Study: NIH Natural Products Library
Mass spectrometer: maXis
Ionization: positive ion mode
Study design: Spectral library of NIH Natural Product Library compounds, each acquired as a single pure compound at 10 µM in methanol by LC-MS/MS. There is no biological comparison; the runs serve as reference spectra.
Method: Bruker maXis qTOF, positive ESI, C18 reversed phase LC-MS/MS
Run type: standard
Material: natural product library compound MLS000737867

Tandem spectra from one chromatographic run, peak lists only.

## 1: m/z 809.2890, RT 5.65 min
• mz:135.004 ab:29
• mz:177.095 ab:27
• mz:202.258 ab:30
• mz:210.862 ab:30
• mz:228.054 ab:30
• mz:230.042 ab:32
• mz:254.150 ab:29
• mz:258.078 ab:41
• mz:263.131 ab:32
• mz:365.144 ab:28
• mz:375.131 ab:48
• mz:383.109 ab:30
• mz:383.152 ab:59
• mz:394.478 ab:32
• mz:397.119 ab:34
• mz:415.140 ab:31
• mz:437.181 ab:46
• mz:438.200 ab:32
• mz:446.888 ab:34
• mz:449.117 ab:39
• mz:449.454 ab:30
• mz:460.825 ab:30
• mz:472.121 ab:29
• mz:523.988 ab:27
• mz:680.753 ab:28
• mz:726.794 ab:27
• mz:792.283 ab:34
• mz:809.286 ab:100

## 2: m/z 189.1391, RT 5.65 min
• mz:97.029 ab:35
• mz:119.060 ab:37
• mz:119.970 ab:13
• mz:121.111 ab:12
• mz:132.074 ab:34
• mz:132.097 ab:41
• mz:147.090 ab:32
• mz:160.111 ab:34
• mz:161.106 ab:47
• mz:174.096 ab:31
• mz:174.125 ab:30
• mz:187.115 ab:39
• mz:189.139 ab:100

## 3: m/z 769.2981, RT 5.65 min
• mz:108.947 ab:13
• mz:137.101 ab:11
• mz:176.037 ab:11
• mz:192.061 ab:43
• mz:193.066 ab:14
• mz:195.044 ab:12
• mz:217.958 ab:12
• mz:218.080 ab:23
• mz:219.041 ab:11
• mz:219.084 ab:11
• mz:233.089 ab:12
• mz:250.050 ab:10
• mz:251.050 ab:11
• mz:260.066 ab:12
• mz:266.041 ab:16
• mz:293.063 ab:100
• mz:293.712 ab:12
• mz:294.050 ab:11
• mz:295.058 ab:17
• mz:340.996 ab:10
• mz:375.131 ab:25
• mz:377.125 ab:12
• mz:422.172 ab:12
• mz:433.762 ab:11
• mz:435.031 ab:10
• mz:437.191 ab:16
• mz:453.264 ab:13
• mz:500.725 ab:11

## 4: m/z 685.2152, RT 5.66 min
• mz:112.076 ab:33
• mz:133.051 ab:6
• mz:154.107 ab:15
• mz:162.092 ab:6
• mz:164.911 ab:7
• mz:188.080 ab:9
• mz:218.063 ab:57
• mz:236.155 ab:18
• mz:255.119 ab:7
• mz:269.131 ab:18
• mz:271.127 ab:10
• mz:285.197 ab:6
• mz:303.119 ab:8
• mz:305.334 ab:6
• mz:311.083 ab:27
• mz:313.953 ab:8
• mz:344.932 ab:7
• mz:392.138 ab:10
• mz:400.171 ab:100
• mz:401.177 ab:26
• mz:402.173 ab:10
• mz:422.152 ab:18
• mz:423.154 ab:7
• mz:424.141 ab:9
• mz:440.158 ab:16
• mz:523.346 ab:7
• mz:576.539 ab:7
• mz:685.211 ab:55

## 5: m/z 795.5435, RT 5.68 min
• mz:146.066 ab:15
• mz:158.967 ab:12
• mz:190.040 ab:11
• mz:220.066 ab:12
• mz:223.057 ab:9
• mz:226.962 ab:10
• mz:248.028 ab:10
• mz:264.023 ab:11
• mz:288.916 ab:11
• mz:305.929 ab:17
• mz:343.153 ab:12
• mz:389.289 ab:9
• mz:391.133 ab:14
• mz:413.264 ab:14
• mz:423.159 ab:11
• mz:424.149 ab:9
• mz:425.121 ab:9
• mz:435.995 ab:11
• mz:460.846 ab:11
• mz:489.865 ab:12
• mz:525.985 ab:13
• mz:570.804 ab:11
• mz:573.842 ab:11
• mz:742.335 ab:9
• mz:744.630 ab:11
• mz:783.551 ab:9
• mz:793.813 ab:10
• mz:795.546 ab:100

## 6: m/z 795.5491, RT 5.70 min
• mz:154.117 ab:8
• mz:164.053 ab:6
• mz:211.047 ab:6
• mz:221.066 ab:6
• mz:223.059 ab:21
• mz:224.068 ab:6
• mz:248.039 ab:24
• mz:264.033 ab:6
• mz:265.036 ab:6
• mz:266.015 ab:7
• mz:266.050 ab:21
• mz:266.951 ab:6
• mz:282.046 ab:6
• mz:288.060 ab:6
• mz:292.023 ab:19
• mz:391.131 ab:7
• mz:397.090 ab:6
• mz:423.159 ab:6
• mz:423.219 ab:7
• mz:424.162 ab:8
• mz:499.848 ab:6
• mz:521.530 ab:7
• mz:561.148 ab:6
• mz:632.740 ab:6
• mz:637.359 ab:7
• mz:754.776 ab:6
• mz:781.028 ab:6
• mz:795.543 ab:100

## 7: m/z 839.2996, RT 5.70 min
• mz:156.958 ab:17
• mz:158.965 ab:19
• mz:219.091 ab:18
• mz:230.079 ab:16
• mz:231.027 ab:17
• mz:233.065 ab:20
• mz:248.099 ab:30
• mz:258.070 ab:16
• mz:262.063 ab:22
• mz:288.082 ab:35
• mz:302.011 ab:18
• mz:321.078 ab:17
• mz:359.944 ab:17
• mz:369.182 ab:16
• mz:373.158 ab:16
• mz:375.141 ab:17
• mz:376.148 ab:16
• mz:383.156 ab:40
• mz:413.175 ab:63
• mz:416.124 ab:18
• mz:417.160 ab:17
• mz:439.158 ab:16
• mz:447.140 ab:17
• mz:479.132 ab:17
• mz:615.220 ab:17
• mz:808.277 ab:23
• mz:822.287 ab:17
• mz:839.296 ab:100

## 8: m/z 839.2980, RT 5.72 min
• mz:109.072 ab:20
• mz:177.102 ab:19
• mz:199.212 ab:20
• mz:216.040 ab:21
• mz:246.098 ab:26
• mz:258.075 ab:37
• mz:288.083 ab:61
• mz:289.088 ab:19
• mz:314.056 ab:29
• mz:374.150 ab:18
• mz:397.116 ab:24
• mz:399.125 ab:19
• mz:413.169 ab:71
• mz:414.170 ab:48
• mz:417.138 ab:46
• mz:418.140 ab:21
• mz:449.112 ab:40
• mz:450.117 ab:18
• mz:451.111 ab:18
• mz:453.178 ab:21
• mz:478.795 ab:18
• mz:479.125 ab:29
• mz:600.942 ab:25
• mz:634.041 ab:21
• mz:723.951 ab:21
• mz:821.266 ab:19
• mz:821.305 ab:21
• mz:839.297 ab:100

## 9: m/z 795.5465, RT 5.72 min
• mz:111.915 ab:17
• mz:120.013 ab:11
• mz:170.096 ab:13
• mz:181.031 ab:14
• mz:223.060 ab:44
• mz:224.059 ab:13
• mz:236.930 ab:12
• mz:248.037 ab:26
• mz:265.039 ab:15
• mz:266.047 ab:23
• mz:267.064 ab:16
• mz:269.248 ab:16
• mz:277.080 ab:21
• mz:287.145 ab:13
• mz:324.180 ab:16
• mz:359.906 ab:14
• mz:390.258 ab:11
• mz:391.134 ab:45
• mz:423.166 ab:23
• mz:424.156 ab:21
• mz:437.183 ab:13
• mz:445.810 ab:11
• mz:495.801 ab:12
• mz:572.834 ab:13
• mz:608.052 ab:11
• mz:743.075 ab:13
• mz:781.344 ab:12
• mz:795.548 ab:100

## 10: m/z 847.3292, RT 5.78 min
• mz:133.986 ab:25
• mz:154.129 ab:30
• mz:156.953 ab:31
• mz:202.091 ab:28
• mz:220.076 ab:30
• mz:223.059 ab:85
• mz:224.058 ab:24
• mz:248.038 ab:43
• mz:260.065 ab:27
• mz:264.034 ab:28
• mz:266.041 ab:53
• mz:266.840 ab:27
• mz:277.075 ab:53
• mz:295.988 ab:26
• mz:326.079 ab:25
• mz:330.051 ab:25
• mz:353.261 ab:24
• mz:359.156 ab:32
• mz:375.129 ab:26
• mz:391.130 ab:100
• mz:423.160 ab:38
• mz:425.117 ab:25
• mz:528.512 ab:25
• mz:596.025 ab:26
• mz:628.716 ab:26
• mz:783.263 ab:27
• mz:783.295 ab:27
• mz:784.307 ab:36

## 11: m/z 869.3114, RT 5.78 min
• mz:135.002 ab:21
• mz:172.059 ab:15
• mz:184.173 ab:16
• mz:231.036 ab:17
• mz:232.069 ab:22
• mz:244.054 ab:17
• mz:245.084 ab:15
• mz:246.088 ab:20
• mz:259.973 ab:17
• mz:264.935 ab:15
• mz:281.314 ab:19
• mz:288.085 ab:27
• mz:303.115 ab:16
• mz:314.065 ab:19
• mz:351.841 ab:21
• mz:399.096 ab:15
• mz:408.257 ab:17
• mz:413.168 ab:26
• mz:414.181 ab:18
• mz:437.196 ab:29
• mz:439.183 ab:16
• mz:455.002 ab:16
• mz:481.272 ab:16
• mz:497.066 ab:22
• mz:531.876 ab:17
• mz:726.237 ab:17
• mz:827.223 ab:15
• mz:869.300 ab:100

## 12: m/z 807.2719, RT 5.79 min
• mz:188.036 ab:10
• mz:228.893 ab:9
• mz:230.078 ab:14
• mz:245.017 ab:14
• mz:256.056 ab:43
• mz:257.064 ab:16
• mz:258.076 ab:31
• mz:259.809 ab:11
• mz:285.048 ab:10
• mz:289.054 ab:14
• mz:337.150 ab:14
• mz:365.120 ab:13
• mz:375.137 ab:19
• mz:376.137 ab:16
• mz:381.140 ab:13
• mz:382.154 ab:16
• mz:383.157 ab:48
• mz:384.167 ab:13
• mz:397.122 ab:13
• mz:415.131 ab:12
• mz:430.860 ab:10
• mz:446.090 ab:20
• mz:447.098 ab:36
• mz:448.103 ab:18
• mz:449.124 ab:19
• mz:789.253 ab:18
• mz:790.268 ab:13
• mz:807.267 ab:100
